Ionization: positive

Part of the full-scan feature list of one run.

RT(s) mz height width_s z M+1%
1009 670.591 1.7e2 7 1 67
1009 393.320 1.5e2 11 - -
1009 512.414 1.5e2 36 - -
1009 495.463 1.4e2 22 - -
1009 424.374 1.4e2 16 - -
1009 467.431 1.3e2 11 - -
1009 498.499 1.2e2 9 1 40
1009 423.362 1.2e2 24 - -
1009 495.359 1.2e2 4 - -
1009 568.475 1.1e2 3 - -
1009 488.413 1.0e2 4 - -
1009 405.319 9.2e1 8 - -
1009 367.316 8.7e1 3 - -
1009 486.402 8.4e1 8 - -
1009 751.545 8.1e1 5 - -
1009 651.655 7.7e1 4 - -
1009 426.400 7.5e1 10 - -
1009 730.714 6.4e1 11 - -
1009 383.336 5.6e1 12 - -
1009 834.622 4.7e1 4 - -
1009 799.639 4.1e1 4 - -
1010 626.560 1.7e2 7 - -
1010 561.517 1.6e2 7 - -
1010 533.477 1.5e2 14 - -
1010 657.564 1.4e2 13 - -
1010 599.521 1.4e2 11 - -
1010 357.265 1.2e2 10 - -
1010 746.575 9.1e1 7 - -
1010 556.580 7.9e1 22 - -
1010 408.358 7.8e1 5 - -
1010 747.576 7.4e1 3 - -
1010 377.308 7.2e1 9 - -
1010 745.585 6.6e1 11 - -
1010 694.719 6.2e1 3 - -
1010 416.321 4.4e1 5 - -
1010 698.604 1.8e2 8 - -
1010 581.578 1.7e2 14 - -
1010 587.501 1.6e2 4 - -
1010 509.482 1.6e2 17 - -
1010 628.578 1.3e2 3 - -
1010 609.614 1.3e2 16 - -
1010 642.593 1.2e2 4 - -
1010 658.636 1.2e2 9 - -
1010 419.338 8.8e1 7 - -
1010 497.390 8.5e1 10 - -
1010 457.352 8.5e1 5 - -
1010 429.319 8.1e1 11 - -
1010 520.143 6.0e1 3 - -
1010 291.260 4.9e1 14 - -
1011 539.531 1.7e2 13 - -
1011 638.651 1.4e2 8 - -
1011 688.662 1.3e2 13 - -
1011 499.406 1.2e2 7 - -
1011 672.636 1.2e2 5 - -
1011 661.638 1.1e2 9 - -
1011 381.325 1.0e2 36 - -
1011 703.548 9.8e1 6 - -
1011 519.150 9.8e1 5 - -
1011 541.145 9.4e1 6 - -
1011 380.323 8.6e1 5 - -
1011 541.553 7.5e1 20 - -
1011 433.353 7.2e1 9 - -
1011 354.292 7.1e1 4 - -
1011 557.104 7.0e1 3 - -
1011 551.185 6.4e1 3 - -
1011 835.639 5.2e1 5 - -
1011 547.491 1.6e2 9 - -
1011 507.468 1.6e2 6 - -
1011 437.381 1.3e2 10 - -
1011 476.419 1.2e2 14 - -
1011 550.184 1.1e2 6 - -
1011 744.587 9.5e1 16 - -
1011 725.612 9.5e1 6 - -
1011 471.369 8.5e1 9 - -
1011 397.346 6.5e1 9 - -
1011 472.385 5.8e1 5 - -
1011 444.348 5.7e1 8 - -
1011 542.564 5.4e1 6 - -
1011 733.565 5.0e1 3 - -
1012 461.385 1.4e2 11 - -
1012 638.551 9.6e1 7 - -
1012 407.343 8.3e1 10 - -
1012 367.309 7.5e1 9 - -
1012 513.514 6.6e1 4 - -
1012 487.391 1.5e2 11 - -
1012 447.361 1.3e2 3 - -
1012 495.456 1.2e2 3 - -
1012 702.542 1.1e2 16 - -
1012 448.386 1.0e2 14 - -
1012 713.614 1.0e2 3 - -
1012 722.597 7.1e1 5 - -
1012 458.376 6.9e1 6 - -
1012 369.320 6.2e1 7 - -
1012 730.709 5.9e1 5 - -
1013 603.554 1.6e2 6 - -
1013 569.581 1.1e2 15 - -
1013 595.501 1.1e2 6 - -
1013 704.699 9.0e1 11 - -
1013 434.380 6.7e1 6 - -
1013 789.612 6.0e1 3 - -
1013 503.349 5.9e1 5 - -
1013 431.336 5.6e1 8 - -
1013 406.339 5.4e1 5 - -
1013 527.550 5.2e1 4 - -
1013 441.370 1.6e2 5 - -
1013 545.472 1.5e2 4 - -
1013 463.405 1.4e2 6 - -
1013 640.558 1.4e2 9 - -
1013 599.511 1.3e2 4 - -
1013 527.433 1.3e2 8 - -
1013 403.309 9.1e1 24 - -
1013 611.633 7.9e1 2 - -
1013 427.403 6.9e1 3 - -
1013 661.496 6.3e1 4 - -
1013 785.619 5.0e1 6 - -
1014 658.620 1.5e2 5 - -
1014 463.397 1.4e2 6 - -
1014 597.501 1.2e2 5 - -
1014 596.493 1.1e2 5 - -
1014 698.612 1.8e2 6 - -
1014 558.494 1.6e2 19 - -
1014 758.223 1.4e2 8 1 71
1014 652.671 1.4e2 16 - -
1014 498.498 1.2e2 4 - -
1014 436.392 1.0e2 5 - -
1014 457.357 7.1e1 13 - -
1015 559.474 1.5e2 4 - -
1015 647.625 1.2e2 4 - -
1015 693.709 5.2e1 4 - -
1015 633.607 1.5e2 8 - -
1015 530.459 1.5e2 11 - -
1015 462.404 1.1e2 4 - -
1015 366.326 7.7e1 9 - -
1015 598.630 5.5e1 7 - -
1016 772.486 1.8e2 6 - -
1016 664.665 1.6e2 13 - -
1016 638.650 1.5e2 4 - -
1016 502.416 1.3e2 3 - -
1016 692.677 1.3e2 8 - -
1016 663.395 1.3e2 6 - -
1016 692.424 1.1e2 6 - -
1016 1518.982 1.1e2 2 - -
1016 664.553 9.9e1 5 - -
1016 498.507 9.8e1 5 - -
1016 661.635 8.9e1 5 - -
1016 733.460 6.9e1 4 - -
1016 384.344 4.2e1 5 - -
1016 619.581 1.6e2 11 - -
1016 584.507 1.6e2 15 - -
1016 712.460 1.3e2 4 - -
1016 782.501 1.2e2 4 - -
1016 540.448 9.3e1 7 - -
1016 822.528 8.4e1 4 - -
1016 812.526 8.4e1 3 - -
1017 789.476 1.8e2 5 - -
1017 461.365 1.8e2 4 - -
1017 781.535 1.7e2 4 - -
1017 818.556 1.6e2 3 - -
1017 811.534 1.5e2 4 - -
1017 651.547 1.3e2 4 - -
1017 609.524 9.6e1 3 - -
1017 824.550 9.0e1 3 - -
1017 672.434 8.8e1 4 - -
1017 596.509 1.3e2 10 - -
1017 787.465 9.4e1 5 - -
1017 645.406 8.8e1 4 - -
1017 685.439 8.0e1 4 - -
1017 637.529 7.1e1 5 - -
1017 674.415 6.7e1 4 - -
1018 541.417 1.7e2 4 - -
1018 626.567 1.5e2 4 - -
1018 732.464 1.4e2 5 - -
1018 682.608 1.1e2 4 - -
1018 734.436 9.4e1 5 - -
1018 716.686 8.9e1 13 - -
1018 710.629 8.8e1 5 - -
1018 408.359 7.0e1 5 - -
1018 527.540 6.8e1 5 - -
1018 512.526 1.2e2 5 - -
1018 668.606 1.1e2 8 - -
1018 474.404 8.1e1 5 - -
1018 723.623 6.2e1 5 - -
1019 583.593 1.2e2 5 - -
1019 525.425 8.0e1 4 - -
1019 537.177 6.0e1 7 - -
1019 623.627 1.3e2 4 - -
1019 468.454 1.1e2 4 - -
1020 674.643 1.6e2 8 - -
1020 1701.109 1.2e2 4 1 98
1020 425.387 1.1e2 4 - -
1020 651.658 9.3e1 5 - -
1020 559.493 1.4e2 6 - -
1020 1275.923 1.3e2 3 - -
1020 471.379 9.0e1 15 - -
1020 500.422 8.1e1 7 - -
1021 627.540 1.4e2 3 - -
1021 692.698 1.3e2 8 - -
1021 702.682 1.2e2 28 - -
1021 746.566 1.2e2 8 - -
1021 497.477 1.2e2 7 - -
